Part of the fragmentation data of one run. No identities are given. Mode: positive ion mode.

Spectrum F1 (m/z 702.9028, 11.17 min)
103.011 38 / 158.964 100 / 226.952 999 / 294.938 153 / 309.198 35 / 313.018 38 / 316.928 36 / 357.283 46 / 362.930 216 / 362.974 41 / 365.139 35 / 430.917 185 / 432.928 47 / 495.580 44 / 496.875 44 / 498.885 43 / 498.911 44 / 566.906 37 / 570.884 64 / 624.841 41 / 670.468 41 / 699.368 36

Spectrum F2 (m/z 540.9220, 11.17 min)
129.987 134 / 135.004 196 / 140.143 88 / 158.963 166 / 200.953 999 / 201.953 108 / 203.011 112 / 226.947 235 / 227.944 77 / 252.884 138 / 268.933 86 / 270.984 138 / 279.156 84 / 294.942 103 / 310.944 90 / 336.922 77 / 345.805 80 / 369.235 125 / 398.883 101 / 403.447 97 / 470.320 80 / 474.157 86

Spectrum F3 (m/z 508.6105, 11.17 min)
107.968 670 / 132.983 549 / 174.955 670 / 175.951 450 / 217.931 362 / 221.977 516 / 226.947 461 / 236.132 571 / 238.914 560 / 239.964 351 / 243.936 483 / 270.309 483 / 276.939 329 / 301.223 439 / 373.046 340 / 373.173 450 / 449.254 428 / 449.329 494 / 478.687 395 / 488.860 505 / 506.432 384 / 506.567 999

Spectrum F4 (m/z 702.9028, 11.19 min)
90.980 41 / 158.965 114 / 226.803 30 / 226.952 999 / 227.956 37 / 242.913 35 / 294.939 150 / 295.943 38 / 300.901 30 / 352.894 29 / 362.925 289 / 375.933 27 / 430.902 164 / 431.912 33 / 432.927 53 / 448.919 33 / 488.432 29 / 494.596 29 / 498.906 51 / 551.230 31 / 578.870 31 / 644.669 40

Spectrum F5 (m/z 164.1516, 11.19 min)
92.058 81 / 93.063 66 / 107.074 55 / 118.068 78 / 119.060 80 / 120.079 389 / 121.071 80 / 121.085 137 / 132.080 90 / 134.096 718 / 135.105 999 / 136.043 53 / 136.085 52 / 136.109 88 / 136.934 46 / 137.050 69 / 137.101 66 / 137.120 60 / 147.092 78 / 148.111 162 / 149.121 360 / 151.124 68

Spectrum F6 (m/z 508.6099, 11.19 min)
132.985 689 / 158.964 666 / 201.949 620 / 223.001 551 / 226.948 689 / 235.019 712 / 243.066 574 / 296.299 505 / 300.880 643 / 305.217 574 / 315.914 712 / 320.877 999 / 335.181 551 / 357.162 436 / 358.875 539 / 371.163 494 / 410.790 723 / 422.334 562 / 451.876 907 / 472.769 666 / 506.815 562 / 507.030 608

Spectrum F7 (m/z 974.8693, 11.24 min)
161.026 195 / 226.952 999 / 294.947 357 / 362.925 506 / 363.930 139 / 403.446 146 / 430.914 897 / 479.872 136 / 494.555 281 / 498.913 572 / 499.903 142 / 566.891 354 / 567.905 155 / 568.887 146 / 634.874 212 / 635.075 172 / 702.856 490 / 707.929 199 / 753.326 205 / 770.869 225 / 864.765 179 / 972.790 152

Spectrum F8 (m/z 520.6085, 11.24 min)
135.005 685 / 148.001 671 / 158.962 828 / 200.949 599 / 226.955 642 / 260.129 799 / 265.958 614 / 270.037 528 / 270.318 657 / 298.916 999 / 315.098 714 / 317.200 457 / 320.954 870 / 382.300 785 / 407.212 685 / 457.341 628 / 458.402 571 / 471.663 500 / 486.253 714 / 517.458 428 / 518.382 957 / 518.573 514

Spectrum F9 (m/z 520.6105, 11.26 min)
158.962 811 / 159.972 652 / 177.085 927 / 195.096 738 / 200.952 536 / 216.932 550 / 226.938 478 / 243.948 362 / 249.911 970 / 250.885 999 / 261.080 797 / 270.309 681 / 273.897 724 / 274.187 666 / 321.178 594 / 381.308 608 / 385.185 420 / 391.228 797 / 516.689 463 / 517.348 507 / 517.384 695 / 517.494 449

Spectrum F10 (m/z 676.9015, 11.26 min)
158.967 118 / 200.953 999 / 226.950 857 / 265.966 200 / 270.881 113 / 270.977 232 / 272.032 109 / 281.131 111 / 336.925 384 / 362.921 118 / 362.951 116 / 396.905 128 / 401.932 116 / 404.918 263 / 405.908 106 / 406.975 147 / 447.912 116 / 464.824 111 / 502.881 147 / 578.109 130 / 614.560 109 / 674.791 125

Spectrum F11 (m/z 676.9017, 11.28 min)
200.954 177 / 226.950 490 / 268.950 177 / 270.973 201 / 294.939 336 / 336.924 771 / 337.938 251 / 362.922 177 / 404.908 725 / 420.881 189 / 430.905 239 / 446.893 201 / 447.901 189 / 465.942 208 / 472.903 999 / 494.695 181 / 538.878 189 / 540.352 189 / 540.883 285 / 556.895 185 / 613.570 177 / 641.910 239

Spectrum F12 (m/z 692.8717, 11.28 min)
125.097 151 / 135.004 143 / 158.961 381 / 200.950 220 / 216.921 178 / 226.950 999 / 265.960 189 / 270.973 137 / 311.299 156 / 336.931 143 / 352.890 145 / 353.023 154 / 354.898 137 / 362.918 220 / 405.264 154 / 420.895 198 / 430.921 198 / 460.810 156 / 466.535 143 / 502.889 269 / 544.877 165 / 570.880 159

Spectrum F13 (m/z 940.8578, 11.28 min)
129.988 183 / 157.901 166 / 158.963 352 / 226.953 999 / 318.958 202 / 349.119 170 / 362.921 323 / 394.880 170 / 401.943 179 / 422.875 170 / 431.923 211 / 462.847 179 / 462.888 163 / 464.873 160 / 514.881 272 / 516.930 170 / 533.205 166 / 556.872 186 / 583.886 202 / 598.879 199 / 609.883 179 / 615.874 154

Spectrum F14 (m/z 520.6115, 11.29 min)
158.963 999 / 159.963 409 / 200.951 540 / 226.943 709 / 249.916 550 / 251.003 689 / 266.288 479 / 270.300 540 / 291.225 460 / 298.910 550 / 301.213 490 / 315.227 680 / 316.971 460 / 404.303 479 / 491.734 550 / 498.838 439 / 503.119 599 / 505.362 479 / 517.319 520 / 517.356 560 / 518.316 479 / 518.846 610

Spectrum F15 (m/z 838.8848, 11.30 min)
158.965 216 / 200.954 72 / 226.950 999 / 228.953 83 / 238.110 70 / 294.939 195 / 295.935 80 / 362.230 83 / 362.925 982 / 362.975 73 / 363.937 125 / 364.935 72 / 420.906 86 / 430.912 837 / 431.914 112 / 494.581 93 / 498.900 270 / 500.904 94 / 519.877 86 / 566.415 94 / 566.886 243 / 605.415 80

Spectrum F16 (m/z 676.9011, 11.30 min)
120.987 161 / 158.967 350 / 200.948 659 / 226.951 999 / 310.910 215 / 333.953 185 / 336.926 504 / 337.934 158 / 362.923 165 / 401.941 293 / 403.968 188 / 404.913 750 / 406.958 172 / 412.849 195 / 430.914 158 / 446.917 158 / 470.918 242 / 472.899 478 / 514.884 185 / 540.891 215 / 614.553 185 / 615.614 178

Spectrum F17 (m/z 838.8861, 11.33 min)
158.964 87 / 226.951 455 / 226.989 64 / 228.954 87 / 243.938 69 / 322.360 70 / 331.097 78 / 362.927 999 / 363.920 71 / 419.263 69 / 430.916 979 / 431.917 66 / 469.309 71 / 498.898 291 / 566.884 117 / 599.033 67 / 626.840 59 / 675.685 64 / 702.869 70 / 745.805 61 / 770.858 59 / 812.939 72

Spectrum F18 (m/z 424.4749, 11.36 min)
102.088 982 / 135.010 898 / 172.172 863 / 178.096 880 / 193.089 999 / 200.200 745 / 201.204 745 / 216.157 847 / 218.919 779 / 232.847 745 / 238.109 660 / 251.131 847 / 257.271 576 / 270.951 677 / 287.042 694 / 287.089 643 / 296.020 728 / 304.107 694 / 353.128 711 / 357.146 830 / 372.666 711 / 385.198 779

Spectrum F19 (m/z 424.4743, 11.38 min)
123.040 614 / 172.172 999 / 200.201 572 / 239.063 312 / 242.292 447 / 247.099 458 / 253.763 364 / 256.265 479 / 319.020 458 / 319.076 343 / 325.213 479 / 351.191 468 / 357.146 489 / 359.168 593 / 363.181 500 / 367.175 364 / 383.175 312 / 385.180 406

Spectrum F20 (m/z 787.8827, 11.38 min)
123.090 196 / 158.965 161 / 200.959 210 / 226.954 999 / 227.960 155 / 239.959 161 / 242.924 242 / 243.945 310 / 294.938 163 / 336.918 289 / 362.938 294 / 377.984 152 / 379.914 207 / 404.921 196 / 430.923 259 / 447.917 218 / 467.802 163 / 470.043 152 / 472.890 166 / 498.912 169 / 685.562 169 / 784.633 210

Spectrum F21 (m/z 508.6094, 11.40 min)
148.937 756 / 156.953 557 / 158.964 471 / 159.971 885 / 170.960 457 / 198.087 685 / 218.915 500 / 226.949 999 / 242.284 714 / 270.310 528 / 270.976 814 / 275.087 514 / 286.309 542 / 305.116 457 / 379.809 571 / 413.383 471 / 439.147 814 / 441.280 457 / 441.327 571 / 498.560 671 / 503.415 785 / 506.575 571

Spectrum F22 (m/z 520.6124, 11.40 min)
135.005 771 / 140.957 571 / 158.961 999 / 184.892 928 / 197.972 828 / 202.948 671 / 222.890 571 / 226.949 785 / 242.290 914 / 252.877 842 / 255.123 671 / 267.085 885 / 271.313 428 / 276.931 728 / 294.954 814 / 355.170 828 / 418.302 500 / 459.313 400 / 463.318 471 / 518.272 543 / 518.569 528 / 518.771 599

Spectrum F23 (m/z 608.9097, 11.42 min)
158.973 171 / 200.953 453 / 216.926 168 / 226.946 276 / 228.972 192 / 265.960 243 / 270.983 201 / 333.959 168 / 334.943 195 / 336.927 999 / 337.944 165 / 379.909 168 / 404.916 642 / 406.284 168 / 430.914 165 / 461.315 168 / 472.911 225 / 497.383 177 / 541.891 177 / 573.342 162 / 605.426 183 / 607.293 189

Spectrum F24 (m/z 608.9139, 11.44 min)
129.983 121 / 135.005 128 / 137.056 100 / 158.967 331 / 197.974 141 / 200.953 999 / 202.958 98 / 226.956 121 / 250.118 121 / 250.155 116 / 265.964 125 / 268.943 132 / 292.950 146 / 298.922 100 / 329.238 112 / 336.927 192 / 337.146 105 / 362.917 146 / 405.931 116 / 587.043 125 / 605.426 116 / 607.386 123

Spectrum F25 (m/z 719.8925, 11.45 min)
158.966 560 / 200.954 146 / 226.953 999 / 226.987 207 / 231.138 207 / 239.956 143 / 246.936 158 / 309.896 161 / 310.934 198 / 313.967 155 / 362.935 262 / 378.919 204 / 379.914 295 / 394.888 165 / 401.939 317 / 465.230 146 / 474.956 168 / 490.077 201 / 508.589 146 / 515.761 177 / 533.469 161 / 697.808 168

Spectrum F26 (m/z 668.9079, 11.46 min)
135.004 176 / 158.966 315 / 174.935 189 / 200.954 315 / 226.953 999 / 227.957 302 / 239.096 206 / 265.956 256 / 294.938 199 / 313.128 186 / 362.928 289 / 380.922 173 / 394.894 256 / 397.236 196 / 430.914 591 / 431.920 193 / 510.895 183 / 515.878 186 / 566.924 179 / 590.829 186 / 634.861 183 / 666.760 219

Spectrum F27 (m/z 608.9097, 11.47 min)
129.983 128 / 132.989 114 / 134.999 101 / 135.118 97 / 158.968 114 / 192.922 106 / 200.954 999 / 226.956 273 / 239.932 106 / 245.068 124 / 249.156 85 / 265.974 105 / 267.964 83 / 270.983 192 / 280.884 89 / 336.930 161 / 337.937 93 / 340.929 128 / 365.899 105 / 404.927 83 / 420.859 87 / 605.409 87

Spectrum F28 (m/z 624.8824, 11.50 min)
134.999 99 / 200.953 466 / 216.926 135 / 218.925 185 / 226.952 999 / 227.143 97 / 236.892 121 / 262.198 133 / 263.121 109 / 267.963 137 / 284.911 166 / 298.918 102 / 319.161 107 / 336.917 125 / 352.904 189 / 367.922 109 / 400.305 137 / 420.910 116 / 431.920 104 / 508.774 130 / 540.900 111 / 621.426 149

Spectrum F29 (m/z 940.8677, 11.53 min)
158.961 166 / 226.951 999 / 227.956 234 / 265.966 176 / 294.941 153 / 362.929 273 / 364.932 195 / 404.930 185 / 430.905 182 / 431.913 182 / 498.895 299 / 509.570 160 / 567.914 270 / 582.851 208 / 600.837 153 / 667.866 238 / 706.356 185 / 718.830 153 / 768.333 163 / 804.304 199 / 838.853 166 / 895.399 179

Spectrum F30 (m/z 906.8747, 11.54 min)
135.007 137 / 158.956 118 / 174.930 111 / 200.954 118 / 226.953 809 / 273.080 145 / 294.935 291 / 362.927 466 / 363.931 184 / 420.890 109 / 425.127 118 / 428.836 103 / 430.914 999 / 432.913 180 / 498.900 712 / 499.896 139 / 566.890 220 / 567.900 148 / 625.878 105 / 634.885 242 / 835.426 107 / 845.777 116

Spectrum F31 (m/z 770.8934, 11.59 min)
158.963 166 / 159.967 67 / 226.952 999 / 227.950 60 / 242.932 74 / 265.959 61 / 294.942 200 / 294.983 85 / 295.951 59 / 298.009 54 / 325.065 57 / 362.928 742 / 363.981 56 / 364.939 57 / 429.004 56 / 430.919 402 / 432.935 121 / 498.912 89 / 518.833 59 / 518.892 69 / 573.160 64 / 702.868 59

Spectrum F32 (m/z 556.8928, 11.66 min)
90.972 141 / 122.954 193 / 200.950 403 / 202.996 141 / 216.924 300 / 217.934 186 / 218.920 155 / 226.947 999 / 227.958 238 / 230.940 190 / 237.104 196 / 266.961 217 / 284.010 152 / 294.936 265 / 294.970 141 / 298.918 176 / 354.960 165 / 488.342 162 / 499.439 183 / 525.340 217 / 554.382 190 / 555.366 186

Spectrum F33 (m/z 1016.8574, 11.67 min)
158.956 124 / 226.952 999 / 227.964 140 / 270.977 157 / 336.928 117 / 362.922 137 / 371.055 140 / 430.924 195 / 469.925 117 / 472.907 119 / 540.880 188 / 605.880 238 / 608.877 279 / 610.862 124 / 675.895 165 / 702.857 251 / 744.866 226 / 746.894 218 / 800.761 127 / 813.885 117 / 903.406 119 / 1006.763 127

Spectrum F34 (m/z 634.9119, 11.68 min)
90.976 31 / 120.994 51 / 135.003 32 / 139.075 35 / 150.125 27 / 158.964 220 / 226.951 999 / 227.053 39 / 227.953 77 / 275.090 28 / 275.169 27 / 294.937 127 / 362.929 159 / 363.076 33 / 420.891 30 / 430.915 61 / 459.019 28 / 474.879 31 / 489.466 28 / 499.383 28 / 601.442 40 / 632.609 28

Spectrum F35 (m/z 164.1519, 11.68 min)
93.061 55 / 94.064 50 / 105.047 32 / 106.038 34 / 118.050 48 / 118.068 36 / 120.081 239 / 121.090 81 / 133.090 42 / 134.096 709 / 134.122 101 / 135.017 29 / 135.103 999 / 136.107 259 / 136.924 30 / 137.113 39 / 147.097 54 / 148.113 101 / 149.120 308 / 150.115 43

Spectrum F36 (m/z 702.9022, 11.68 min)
158.966 130 / 226.951 999 / 227.209 46 / 227.952 47 / 228.958 40 / 237.142 39 / 239.970 35 / 265.955 36 / 292.924 42 / 294.940 99 / 296.939 42 / 362.927 347 / 430.912 79 / 431.913 38 / 432.914 40 / 473.904 38 / 498.910 42 / 566.814 38 / 566.904 44 / 600.632 47 / 634.788 36 / 657.844 36

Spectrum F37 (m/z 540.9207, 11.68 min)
121.062 124 / 129.985 101 / 135.003 207 / 158.960 117 / 162.940 135 / 197.976 115 / 198.968 104 / 200.954 999 / 201.955 120 / 202.991 221 / 226.952 106 / 243.941 99 / 251.130 140 / 265.957 95 / 271.130 138 / 367.198 115 / 367.915 97 / 387.168 101 / 457.341 122 / 466.155 117 / 538.414 86 / 539.333 104

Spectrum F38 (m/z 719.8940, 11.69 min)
106.948 155 / 139.028 163 / 158.966 414 / 164.081 139 / 226.953 999 / 228.960 212 / 242.921 169 / 243.938 267 / 245.953 142 / 265.968 155 / 310.928 240 / 310.999 161 / 336.936 223 / 378.913 270 / 379.919 163 / 430.914 204 / 472.908 142 / 494.571 210 / 509.579 142 / 563.857 155 / 570.872 142 / 678.980 139

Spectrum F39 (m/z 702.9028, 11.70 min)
158.963 97 / 222.030 29 / 226.952 999 / 227.956 46 / 228.958 27 / 231.094 23 / 294.736 23 / 294.938 153 / 295.010 27 / 296.937 26 / 362.927 238 / 363.942 31 / 364.953 35 / 430.912 134 / 447.925 25 / 498.902 37 / 499.379 23 / 566.883 29 / 623.930 23 / 639.421 23 / 649.454 29 / 699.582 32

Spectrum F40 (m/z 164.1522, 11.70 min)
106.065 40 / 108.088 41 / 115.058 66 / 117.060 49 / 118.070 57 / 119.062 25 / 120.079 181 / 122.089 43 / 132.082 52 / 134.097 640 / 135.104 999 / 136.109 95 / 136.955 22 / 137.113 51 / 146.071 45 / 146.098 56 / 148.113 180 / 149.022 30 / 149.118 117 / 150.121 61

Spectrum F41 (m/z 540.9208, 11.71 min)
123.041 141 / 129.986 157 / 135.001 125 / 158.961 144 / 200.952 999 / 201.963 181 / 216.924 128 / 226.955 269 / 243.951 149 / 251.128 165 / 266.966 304 / 279.169 144 / 291.295 152 / 298.919 149 / 310.922 160 / 336.926 357 / 379.919 149 / 395.305 144 / 404.902 146 / 404.926 176 / 405.391 133 / 475.301 133

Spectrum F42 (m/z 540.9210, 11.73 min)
116.027 101 / 132.990 106 / 156.983 133 / 158.960 186 / 174.946 131 / 197.976 103 / 200.952 999 / 220.896 131 / 226.959 103 / 227.965 119 / 235.127 106 / 250.894 131 / 265.975 99 / 271.970 106 / 288.885 99 / 294.941 113 / 297.926 152 / 311.920 96 / 315.151 138 / 336.922 103 / 369.131 101 / 375.926 113

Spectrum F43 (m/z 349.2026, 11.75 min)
164.938 999 / 216.045 872 / 278.178 808 / 291.166 978 / 333.110 850

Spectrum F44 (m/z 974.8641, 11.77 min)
226.951 811 / 294.932 151 / 309.112 136 / 362.930 365 / 363.932 139 / 430.914 999 / 431.914 313 / 433.861 151 / 461.173 136 / 472.975 168 / 498.899 785 / 499.890 185 / 566.892 822 / 568.913 165 / 631.506 145 / 631.546 148 / 634.870 519 / 635.880 284 / 702.859 414 / 703.331 133 / 914.102 148 / 965.326 139

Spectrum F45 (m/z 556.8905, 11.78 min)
129.985 168 / 158.965 581 / 159.963 177 / 185.138 168 / 198.072 191 / 200.956 184 / 216.922 286 / 218.917 148 / 219.923 181 / 226.953 999 / 227.950 210 / 227.975 161 / 270.965 155 / 294.950 181 / 298.913 155 / 350.132 141 / 351.212 135 / 366.907 187 / 382.298 161 / 414.844 151 / 434.902 181 / 546.337 155

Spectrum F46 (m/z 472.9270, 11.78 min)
132.990 181 / 135.005 286 / 136.001 162 / 158.962 117 / 195.101 171 / 200.951 999 / 202.990 122 / 226.958 209 / 228.096 129 / 255.081 149 / 265.963 152 / 266.956 92 / 267.963 87 / 268.951 107 / 270.974 176 / 311.296 174 / 351.179 92 / 402.841 132 / 407.246 139 / 408.368 137 / 449.132 97 / 471.333 214

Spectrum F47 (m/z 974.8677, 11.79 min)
158.966 341 / 226.950 999 / 243.938 193 / 362.927 438 / 430.912 895 / 431.933 173 / 498.901 449 / 499.919 272 / 566.885 903 / 567.542 146 / 567.899 201 / 567.935 201 / 634.875 333 / 636.888 140 / 702.871 182 / 703.854 253 / 713.496 140 / 731.341 149 / 770.850 305 / 772.860 151 / 793.826 143 / 822.926 198

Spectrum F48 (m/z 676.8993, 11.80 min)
158.962 316 / 200.949 333 / 226.953 268 / 242.920 144 / 265.957 150 / 268.941 268 / 270.977 372 / 289.158 166 / 333.949 164 / 336.924 784 / 337.939 166 / 362.924 293 / 401.940 274 / 404.917 999 / 406.949 164 / 431.907 181 / 469.922 155 / 472.908 584 / 540.912 172 / 541.885 166 / 565.723 183 / 583.863 161

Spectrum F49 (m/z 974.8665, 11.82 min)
200.954 121 / 226.950 999 / 255.077 119 / 270.982 121 / 294.932 317 / 362.921 424 / 417.113 123 / 430.913 517 / 431.914 142 / 453.207 121 / 479.224 137 / 498.900 629 / 566.886 592 / 567.889 375 / 576.954 123 / 585.899 121 / 614.971 161 / 634.885 272 / 702.856 370 / 703.949 142 / 770.840 265 / 773.247 135

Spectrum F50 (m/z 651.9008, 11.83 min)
158.959 228 / 174.946 168 / 175.956 147 / 200.952 186 / 220.114 198 / 226.952 999 / 242.927 192 / 243.940 402 / 265.959 192 / 294.937 165 / 313.019 159 / 321.195 168 / 330.904 153 / 355.181 180 / 359.137 171 / 399.273 162 / 401.934 150 / 488.854 156 / 493.651 144 / 520.262 153 / 649.575 171 / 649.922 156

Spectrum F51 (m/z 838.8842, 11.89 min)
158.966 182 / 216.921 55 / 226.951 521 / 265.960 111 / 292.142 71 / 294.942 177 / 362.928 519 / 363.931 94 / 430.915 999 / 431.916 105 / 432.911 56 / 498.899 133 / 566.891 138 / 567.892 57 / 568.901 55 / 583.934 59 / 607.943 64 / 636.446 57 / 702.874 86 / 703.517 74 / 769.224 62 / 770.855 57

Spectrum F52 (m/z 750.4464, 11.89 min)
200.958 112 / 226.951 140 / 243.941 95 / 270.967 95 / 294.936 100 / 336.940 100 / 393.300 93 / 421.901 95 / 477.177 91 / 530.868 88 / 550.797 95 / 569.771 95 / 664.452 121 / 666.858 102 / 680.419 91 / 709.202 116 / 709.380 999 / 710.386 450 / 711.382 885 / 712.398 507 / 715.427 102 / 747.579 97

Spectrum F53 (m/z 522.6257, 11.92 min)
134.997 293 / 142.946 313 / 159.974 232 / 162.943 389 / 181.075 242 / 191.067 217 / 200.953 267 / 226.947 237 / 245.991 288 / 277.144 207 / 307.151 232 / 307.883 227 / 311.143 277 / 348.296 222 / 368.894 293 / 375.166 197 / 382.296 277 / 385.166 227 / 389.246 257 / 409.207 197 / 457.316 237 / 520.578 999

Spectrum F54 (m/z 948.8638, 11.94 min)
226.950 999 / 242.922 240 / 265.976 196 / 270.982 196 / 326.078 201 / 362.917 406 / 420.856 231 / 421.085 227 / 436.938 257 / 469.938 205 / 537.910 493 / 608.865 266 / 610.913 192 / 676.864 441 / 678.877 209 / 678.919 231 / 695.935 222 / 781.882 196 / 810.821 196 / 812.819 205 / 814.880 205 / 838.861 227

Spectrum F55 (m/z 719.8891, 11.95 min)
158.965 193 / 226.949 999 / 227.967 119 / 228.953 107 / 242.926 169 / 243.934 201 / 255.103 107 / 265.956 109 / 268.113 95 / 310.913 140 / 321.162 99 / 329.068 111 / 337.950 107 / 362.923 140 / 378.919 121 / 380.918 115 / 387.213 109 / 464.860 185 / 517.985 99 / 533.849 134 / 548.390 105 / 650.412 103

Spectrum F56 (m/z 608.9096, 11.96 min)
130.997 95 / 158.964 161 / 197.969 71 / 200.951 999 / 201.960 136 / 226.953 259 / 244.972 79 / 249.152 95 / 250.177 77 / 265.962 67 / 267.965 69 / 270.994 141 / 273.177 71 / 336.927 281 / 365.181 69 / 430.901 85 / 450.414 74 / 466.873 90 / 522.600 72 / 525.283 67 / 556.824 75 / 606.445 93

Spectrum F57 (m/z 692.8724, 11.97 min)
135.002 155 / 158.959 272 / 200.953 192 / 216.920 298 / 218.918 157 / 226.947 999 / 228.955 128 / 265.955 141 / 284.908 306 / 312.296 128 / 336.931 304 / 352.900 157 / 362.917 229 / 401.199 141 / 419.175 141 / 425.157 130 / 429.275 128 / 434.896 128 / 466.001 141 / 514.854 146 / 570.849 144 / 684.779 160

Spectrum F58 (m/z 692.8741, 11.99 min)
158.963 414 / 200.949 206 / 216.922 336 / 218.908 146 / 226.950 999 / 242.928 157 / 243.012 154 / 265.962 206 / 270.970 200 / 285.111 184 / 293.018 133 / 336.930 135 / 352.894 154 / 354.887 133 / 362.927 309 / 412.387 138 / 420.359 133 / 420.878 252 / 430.897 149 / 481.221 133 / 570.846 179 / 689.555 141

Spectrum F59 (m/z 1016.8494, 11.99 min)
155.857 169 / 193.085 153 / 202.050 144 / 202.959 169 / 217.081 135 / 226.951 999 / 291.185 256 / 404.901 199 / 405.914 132 / 406.945 150 / 472.906 265 / 540.889 220 / 542.931 138 / 566.911 180 / 605.917 150 / 608.875 292 / 634.862 190 / 673.902 259 / 676.859 259 / 685.421 178 / 686.452 156 / 744.858 150

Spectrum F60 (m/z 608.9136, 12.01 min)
129.981 96 / 135.003 122 / 158.965 124 / 165.091 124 / 169.123 109 / 200.952 999 / 201.957 99 / 226.952 255 / 229.743 96 / 255.934 137 / 265.959 167 / 266.968 120 / 270.974 92 / 294.933 109 / 298.901 133 / 310.929 139 / 336.925 165 / 378.910 135 / 380.923 118 / 415.376 92 / 502.876 131 / 607.397 90

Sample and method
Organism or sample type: Acropora yongei
Mass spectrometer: maXis
Extract: 70% methanol
Material: coral tissue extract
Method: C18 UPLC, positive ESI, maXis Q-TOF
Data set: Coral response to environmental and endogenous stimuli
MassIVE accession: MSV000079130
